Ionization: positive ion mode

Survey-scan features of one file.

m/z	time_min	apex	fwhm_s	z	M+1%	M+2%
130.966	4.02	4.5e1	4	-	-	-
360.207	4.02	1.3e1	3	-	-	-
411.203	4.03	5.1e1	3	-	-	-
227.168	4.03	2.3e1	3	-	-	-
169.979	4.03	1.4e1	9	-	-	-
610.267	4.03	4.6e1	3	-	-	-
191.146	4.03	4.1e1	3	-	-	-
173.133	4.03	2.2e1	2	-	-	-
355.070	4.03	1.8e1	4	-	-	-
352.178	4.04	1.3e1	3	-	-	-
155.070	4.04	1.3e1	3	-	-	-
110.021	4.04	1.1e1	3	-	-	-
127.077	4.05	1.7e1	3	-	-	-
661.304	4.05	1.6e1	4	-	-	-
437.224	4.06	2.8e1	3	-	-	-
432.269	4.06	2.1e1	4	-	-	-
154.991	4.06	1.6e1	5	-	-	-
145.934	4.07	1.2e1	9	-	-	-
1182.225	4.08	4.4e1	4	1	88	-
619.069	4.08	3.7e1	3	-	-	-
603.121	4.08	3.1e1	5	-	-	-
659.090	4.08	1.4e1	3	-	-	-
958.143	4.09	3.2e1	3	-	-	-
1294.189	4.09	2.5e1	2	-	-	-
843.116	4.09	1.2e1	4	-	-	-
435.025	4.10	2.0e1	3	-	-	-
1070.115	4.11	5.8e1	4	-	-	-
788.232	4.11	4.1e1	3	-	-	-
700.126	4.11	3.1e1	2	-	-	-
481.981	4.11	2.9e1	4	-	-	-
1072.150	4.11	1.9e1	3	-	-	-
361.053	4.12	5.1e1	4	-	-	-
293.064	4.12	4.7e1	3	-	-	-
186.956	4.13	2.2e1	6	-	-	-
840.080	4.14	4.3e1	3	-	-	-
151.041	4.15	4.4e1	3	-	-	-
375.128	4.15	3.0e1	2	-	-	-
159.102	4.15	2.3e1	4	-	-	-
691.320	4.16	1.6e1	2	-	-	-
186.960	4.17	2.4e1	2	-	-	-
115.967	4.17	1.2e1	8	-	-	-
664.079	4.18	5.5e1	3	-	-	-
1153.287	4.18	3.4e1	3	-	-	-
445.116	4.18	3.2e1	3	-	-	-
1746.357	4.18	2.9e1	3	-	-	-
1131.322	4.18	2.2e1	2	-	-	-
310.034	4.18	2.2e1	3	-	-	-
1747.407	4.19	4.6e1	2	-	-	-
603.113	4.19	4.3e1	3	-	-	-
330.549	4.19	3.1e1	5	-	-	-
303.143	4.19	2.6e1	3	-	-	-
957.142	4.19	2.4e1	4	-	-	-
584.126	4.19	2.0e1	3	-	-	-
660.082	4.19	1.5e1	4	-	-	-
593.132	4.19	4.4e1	3	-	-	-
665.084	4.19	4.3e1	4	-	-	-
159.968	4.20	1.2e1	5	-	-	-
612.171	4.21	2.7e1	5	-	-	-
581.146	4.21	2.4e1	8	-	-	-
171.994	4.21	1.1e1	6	-	-	-
181.052	4.22	5.7e1	4	-	-	-
389.168	4.22	1.3e1	6	-	-	-
115.963	4.22	1.3e1	4	-	-	-
580.154	4.22	1.1e1	5	-	-	-
481.256	4.23	2.4e1	4	-	-	-
655.180	4.24	1.9e1	3	-	-	-
757.224	4.25	3.9e1	5	-	-	-
592.253	4.25	2.2e1	3	-	-	-
186.963	4.26	2.9e1	6	-	-	-
463.136	4.27	1.3e1	3	-	-	-
449.107	4.30	5.1e1	5	-	-	-
530.050	4.30	2.1e1	4	-	-	-
1837.410	4.30	5.8e1	2	1	75	-
1189.321	4.30	4.5e1	3	-	-	-
653.088	4.30	2.3e1	5	-	-	-
695.084	4.30	1.3e1	4	-	-	-
633.126	4.31	5.1e1	4	-	-	-
1214.297	4.31	2.2e1	4	-	-	-
946.166	4.32	2.1e1	3	-	-	-
518.217	4.32	2.1e1	3	-	-	-
487.036	4.32	1.3e1	4	-	-	-
622.121	4.32	1.3e1	5	-	-	-
169.981	4.32	1.2e1	4	-	-	-
325.043	4.33	1.9e1	4	-	-	-
577.157	4.34	4.4e1	2	-	-	-
112.017	4.34	1.8e1	7	-	-	-
787.226	4.34	1.5e1	4	-	-	-
186.962	4.36	3.3e1	12	-	-	-
111.020	4.36	3.5e1	9	-	-	-
579.158	4.37	2.4e1	5	-	-	-
110.018	4.37	1.5e1	8	-	-	-
115.965	4.37	1.4e1	9	-	-	-
154.993	4.37	1.4e1	5	-	-	-
197.083	4.40	3.0e1	3	-	-	-
406.059	4.41	3.5e1	3	-	-	-
147.047	4.41	3.4e1	2	-	-	-
105.035	4.41	2.8e1	3	-	-	-
573.087	4.41	1.4e1	2	-	-	-
784.663	4.41	1.3e1	2	-	-	-
1381.384	4.42	4.7e1	2	-	-	-
